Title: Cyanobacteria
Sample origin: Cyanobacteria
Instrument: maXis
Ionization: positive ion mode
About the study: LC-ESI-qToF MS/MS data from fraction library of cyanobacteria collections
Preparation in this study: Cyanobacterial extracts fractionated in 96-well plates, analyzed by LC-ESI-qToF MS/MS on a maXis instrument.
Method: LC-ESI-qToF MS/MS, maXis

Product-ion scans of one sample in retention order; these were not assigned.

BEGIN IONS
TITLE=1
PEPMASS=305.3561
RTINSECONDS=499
131.081 45
145.098 45
151.149 49
161.091 45
207.137 49
221.151 73
223.171 44
235.168 59
259.243 70
287.236 100
END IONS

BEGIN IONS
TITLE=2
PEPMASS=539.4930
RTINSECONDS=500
139.076 65
226.953 99
233.115 66
350.209 68
373.204 62
387.255 100
398.772 66
494.728 73
509.987 62
511.295 65
END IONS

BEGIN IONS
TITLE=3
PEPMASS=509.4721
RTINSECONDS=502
125.132 98
157.078 89
216.079 79
235.031 89
248.066 91
264.054 80
343.236 100
362.075 80
363.139 87
371.127 82
END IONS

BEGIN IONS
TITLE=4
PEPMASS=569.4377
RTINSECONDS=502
226.949 91
252.162 71
297.237 87
299.195 75
303.202 64
318.156 74
325.216 100
343.191 62
362.919 72
435.171 98
END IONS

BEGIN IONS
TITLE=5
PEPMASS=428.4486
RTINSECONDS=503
121.102 88
158.964 88
165.090 100
187.146 86
223.100 86
235.229 88
357.139 98
379.973 90
382.242 84
387.312 88
END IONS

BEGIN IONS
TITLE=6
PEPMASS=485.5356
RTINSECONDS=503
122.097 84
149.062 97
158.959 84
239.238 78
314.141 78
349.209 86
363.220 91
368.220 83
462.716 98
471.213 100
END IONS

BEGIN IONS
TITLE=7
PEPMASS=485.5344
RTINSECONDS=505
127.078 71
196.112 100
231.040 53
280.913 60
315.105 52
327.143 60
349.214 77
442.194 86
452.293 53
452.395 57
END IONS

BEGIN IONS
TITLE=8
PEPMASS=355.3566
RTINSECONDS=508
135.120 59
163.145 44
229.105 54
230.097 47
270.082 44
288.209 49
292.682 52
335.293 100
343.211 45
353.251 83
END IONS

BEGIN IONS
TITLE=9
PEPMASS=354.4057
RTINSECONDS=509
133.076 40
219.214 50
220.933 52
288.925 100
289.284 39
301.292 39
332.228 39
335.292 74
349.304 40
354.407 61
END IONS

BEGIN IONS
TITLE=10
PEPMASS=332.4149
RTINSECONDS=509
105.069 100
122.097 26
131.086 22
133.924 24
161.038 20
219.134 24
243.171 19
293.049 20
304.100 21
330.291 24
END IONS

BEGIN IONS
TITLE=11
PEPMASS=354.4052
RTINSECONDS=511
160.132 24
231.145 32
259.123 25
284.804 25
288.920 48
309.705 26
313.308 26
331.055 26
352.133 30
352.230 100
END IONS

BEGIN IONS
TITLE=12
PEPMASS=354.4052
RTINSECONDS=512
265.932 40
331.298 45
352.229 100
352.409 40
END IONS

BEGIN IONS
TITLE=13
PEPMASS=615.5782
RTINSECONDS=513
145.174 11
190.122 12
375.221 11
486.201 100
487.202 57
488.194 25
489.216 15
539.104 12
579.376 15
613.375 27
END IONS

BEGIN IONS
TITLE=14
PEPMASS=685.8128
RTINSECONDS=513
124.119 6
234.128 5
354.212 5
354.275 100
355.278 31
356.280 11
375.226 9
376.226 6
489.229 5
682.359 5
END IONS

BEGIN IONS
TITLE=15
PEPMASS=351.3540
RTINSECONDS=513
107.085 53
142.122 53
159.046 51
218.169 51
235.031 50
244.156 56
309.149 63
309.968 54
336.296 57
349.181 100
END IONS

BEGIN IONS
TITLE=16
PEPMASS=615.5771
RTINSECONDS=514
288.917 34
332.299 24
422.708 17
486.198 100
487.205 37
488.197 38
488.327 19
528.296 20
613.374 52
613.424 34
END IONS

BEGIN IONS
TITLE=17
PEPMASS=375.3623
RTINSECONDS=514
138.176 70
156.139 100
164.016 71
198.958 77
238.076 84
263.120 75
333.767 71
337.249 88
341.057 74
373.227 81
END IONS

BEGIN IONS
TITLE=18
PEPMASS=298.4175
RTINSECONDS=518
109.101 16
158.965 25
211.995 16
228.231 100
229.233 21
257.247 21
258.255 17
265.180 17
272.006 16
296.294 19
END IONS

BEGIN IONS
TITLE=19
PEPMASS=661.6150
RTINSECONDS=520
333.147 96
348.198 83
365.216 88
397.255 71
514.293 100
524.356 62
525.355 71
562.192 62
603.415 73
625.389 75
END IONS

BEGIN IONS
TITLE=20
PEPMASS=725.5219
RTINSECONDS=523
158.963 43
165.121 36
217.092 34
226.951 100
603.283 34
668.051 34
705.393 61
721.456 68
722.442 35
723.382 46
END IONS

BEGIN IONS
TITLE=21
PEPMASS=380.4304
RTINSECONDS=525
176.955 48
295.194 100
296.195 47
301.217 84
301.243 50
313.204 76
314.207 57
331.214 98
332.223 75
360.240 81
END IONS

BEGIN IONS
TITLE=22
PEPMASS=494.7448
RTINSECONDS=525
121.100 30
126.847 28
179.178 49
242.285 46
261.231 29
263.235 100
267.130 33
311.195 27
477.326 38
492.543 32
END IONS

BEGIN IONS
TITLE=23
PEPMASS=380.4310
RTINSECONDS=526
149.130 29
233.876 19
295.194 100
301.211 27
304.700 23
313.202 58
314.209 28
323.223 19
331.212 48
341.729 20
END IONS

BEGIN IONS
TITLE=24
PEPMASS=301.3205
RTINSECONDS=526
95.084 11
109.104 14
110.100 13
240.240 28
257.245 46
258.249 100
258.294 12
259.255 19
275.255 15
276.257 18
END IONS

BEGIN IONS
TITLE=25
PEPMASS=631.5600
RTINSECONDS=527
282.277 34
283.281 29
295.191 30
313.203 68
331.215 69
551.437 100
552.440 41
569.448 49
575.362 92
577.361 35
END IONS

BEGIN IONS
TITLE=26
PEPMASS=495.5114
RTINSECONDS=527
109.100 11
121.099 11
179.178 13
226.954 11
263.235 100
264.237 29
319.264 12
361.278 22
477.317 32
478.326 13
END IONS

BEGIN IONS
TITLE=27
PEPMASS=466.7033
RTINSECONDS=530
257.243 71
308.055 68
339.284 80
364.004 79
365.289 86
406.229 100
446.185 68
458.751 71
464.322 77
464.780 75
END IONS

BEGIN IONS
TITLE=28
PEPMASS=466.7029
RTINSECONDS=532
128.949 100
135.117 75
232.054 77
241.765 91
277.239 88
313.200 82
340.260 90
446.370 79
463.336 98
463.771 82
END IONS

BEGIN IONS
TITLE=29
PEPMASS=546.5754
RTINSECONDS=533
252.159 10
296.183 28
297.187 9
318.169 100
319.171 17
320.172 9
336.174 8
417.675 7
476.214 8
544.283 7
END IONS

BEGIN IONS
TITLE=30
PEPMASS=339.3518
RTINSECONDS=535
111.115 26
137.937 28
178.098 100
232.232 28
285.219 28
294.233 47
301.209 81
313.204 26
328.651 36
331.209 33
END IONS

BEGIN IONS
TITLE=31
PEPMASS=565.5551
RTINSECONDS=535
111.081 42
212.865 55
215.900 42
265.256 75
285.130 45
301.206 42
395.240 65
450.998 46
562.839 43
563.394 100
END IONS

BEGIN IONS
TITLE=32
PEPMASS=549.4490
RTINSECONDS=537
434.251 20
448.223 33
477.264 100
478.269 52
479.270 23
493.222 33
503.241 51
504.248 31
505.256 37
547.305 33
END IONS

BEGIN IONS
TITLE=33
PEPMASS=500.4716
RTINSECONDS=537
209.191 60
222.200 68
226.947 100
274.127 60
280.069 81
283.208 78
362.924 60
430.311 61
431.186 61
438.097 71
END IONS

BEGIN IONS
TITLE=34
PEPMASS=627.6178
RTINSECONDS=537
109.069 52
219.135 52
314.214 80
318.299 100
327.223 55
357.158 56
372.240 53
397.256 81
488.719 52
575.346 68
END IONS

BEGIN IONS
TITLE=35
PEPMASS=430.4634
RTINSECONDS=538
123.112 13
226.949 100
301.210 22
335.253 18
377.243 16
389.201 23
395.073 14
407.218 18
412.231 15
428.312 19
END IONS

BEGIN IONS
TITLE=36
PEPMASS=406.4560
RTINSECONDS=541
122.094 59
161.128 37
220.167 40
250.852 38
267.176 41
339.222 100
368.059 45
369.775 44
379.193 39
384.700 44
END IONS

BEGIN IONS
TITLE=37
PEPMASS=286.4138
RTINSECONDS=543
135.117 31
223.995 22
228.208 33
236.133 33
243.162 33
247.169 22
251.202 33
284.292 100
284.337 22
END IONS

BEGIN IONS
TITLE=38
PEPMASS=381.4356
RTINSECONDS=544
109.099 100
127.110 36
131.042 23
147.114 36
161.130 31
215.175 23
226.947 22
295.185 46
331.216 23
339.185 28
END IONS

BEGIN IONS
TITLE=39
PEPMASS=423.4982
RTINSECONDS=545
172.120 40
183.065 44
220.930 100
221.109 39
288.918 81
295.192 60
313.203 44
314.214 50
359.210 41
383.237 39
END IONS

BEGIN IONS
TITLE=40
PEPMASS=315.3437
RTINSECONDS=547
118.862 86
123.121 97
135.080 95
177.034 100
201.172 98
229.156 79
250.900 79
275.102 76
285.913 79
289.958 89
END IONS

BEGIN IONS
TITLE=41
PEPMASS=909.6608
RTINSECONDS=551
158.961 59
226.950 100
232.897 61
288.918 65
438.193 63
585.284 61
660.370 68
770.865 80
803.500 63
909.659 97
END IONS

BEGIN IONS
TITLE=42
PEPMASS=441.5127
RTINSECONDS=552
243.054 82
260.891 70
261.045 100
344.701 87
371.166 80
383.733 96
403.334 78
419.727 76
438.251 94
438.347 76
END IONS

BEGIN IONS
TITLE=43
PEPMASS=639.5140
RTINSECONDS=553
465.228 83
507.273 68
533.256 51
535.270 100
552.266 86
553.271 66
561.246 68
579.256 86
621.268 51
636.325 57
END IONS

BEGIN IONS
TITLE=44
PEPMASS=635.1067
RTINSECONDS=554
508.280 24
535.268 71
552.275 100
561.239 28
561.271 21
579.257 64
580.267 30
595.290 30
621.273 43
622.271 23
END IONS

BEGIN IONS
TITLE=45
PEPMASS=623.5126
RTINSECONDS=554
477.221 44
503.242 48
535.271 44
545.253 100
546.258 47
564.272 50
565.277 39
573.248 44
605.275 40
606.276 39
END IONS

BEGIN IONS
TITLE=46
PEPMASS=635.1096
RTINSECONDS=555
430.908 37
492.211 38
507.277 49
535.269 65
552.271 99
579.259 77
580.276 44
621.268 100
631.436 60
633.412 42
END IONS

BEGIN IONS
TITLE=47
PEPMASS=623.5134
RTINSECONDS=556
421.235 18
477.230 20
503.244 30
535.271 56
545.255 100
546.261 67
564.272 39
573.250 51
574.254 22
605.274 59
END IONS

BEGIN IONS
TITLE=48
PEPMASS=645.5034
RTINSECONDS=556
226.949 61
251.184 50
495.252 49
585.245 55
586.253 88
587.256 53
613.236 100
614.240 57
628.247 70
643.924 59
END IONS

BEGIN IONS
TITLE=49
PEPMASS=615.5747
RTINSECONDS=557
158.974 26
354.108 26
486.200 100
486.399 32
487.209 35
488.203 36
498.894 26
573.345 26
582.804 33
602.891 28
END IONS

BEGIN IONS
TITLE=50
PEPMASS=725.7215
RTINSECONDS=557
226.945 100
228.146 68
295.101 61
385.233 75
421.217 61
431.292 64
453.322 70
540.330 61
545.342 64
722.462 62
END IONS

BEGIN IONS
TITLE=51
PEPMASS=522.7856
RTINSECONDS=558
166.125 66
184.885 68
245.116 75
286.119 68
305.171 77
313.197 69
456.836 65
486.250 66
520.333 100
520.583 80
END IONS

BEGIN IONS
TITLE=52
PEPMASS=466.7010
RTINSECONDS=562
147.114 80
183.121 82
190.996 82
221.979 84
222.023 82
288.156 90
350.885 86
380.914 82
445.242 100
464.246 98
END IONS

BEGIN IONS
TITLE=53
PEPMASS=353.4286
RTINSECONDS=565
101.055 93
177.088 72
188.114 88
279.075 79
295.284 79
311.123 79
313.320 74
334.170 82
350.903 100
351.205 84
END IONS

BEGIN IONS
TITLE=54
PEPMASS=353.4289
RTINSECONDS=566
136.075 55
147.085 52
158.967 47
166.896 48
193.020 45
220.928 100
226.954 46
306.698 57
325.202 54
351.190 83
END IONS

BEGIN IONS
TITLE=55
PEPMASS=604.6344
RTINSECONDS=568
131.087 55
158.962 100
247.161 53
265.142 55
270.234 54
282.161 58
285.161 65
472.904 55
515.095 53
534.854 53
END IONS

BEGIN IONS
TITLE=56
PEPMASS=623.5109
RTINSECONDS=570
459.205 28
475.208 28
545.254 83
546.254 39
564.273 36
605.279 34
606.287 37
620.404 100
620.911 46
621.409 38
END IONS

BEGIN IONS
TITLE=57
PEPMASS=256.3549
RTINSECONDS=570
96.079 92
125.132 82
141.978 88
151.147 86
153.128 80
166.983 86
172.030 100
214.116 88
219.174 94
243.924 80
END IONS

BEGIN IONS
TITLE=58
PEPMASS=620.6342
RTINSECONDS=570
226.946 31
316.180 32
545.255 100
559.231 39
573.252 33
605.271 69
606.275 41
608.278 32
609.943 32
617.707 34
END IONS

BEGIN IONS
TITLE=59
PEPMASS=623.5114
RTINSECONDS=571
263.124 46
477.225 35
486.209 27
545.251 100
546.260 64
573.241 41
605.285 62
620.402 88
620.906 51
621.419 63
END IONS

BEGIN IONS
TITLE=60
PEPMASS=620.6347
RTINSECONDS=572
263.122 100
382.309 37
453.267 26
535.270 31
545.252 90
546.255 33
573.245 45
605.268 50
617.425 37
618.422 26
END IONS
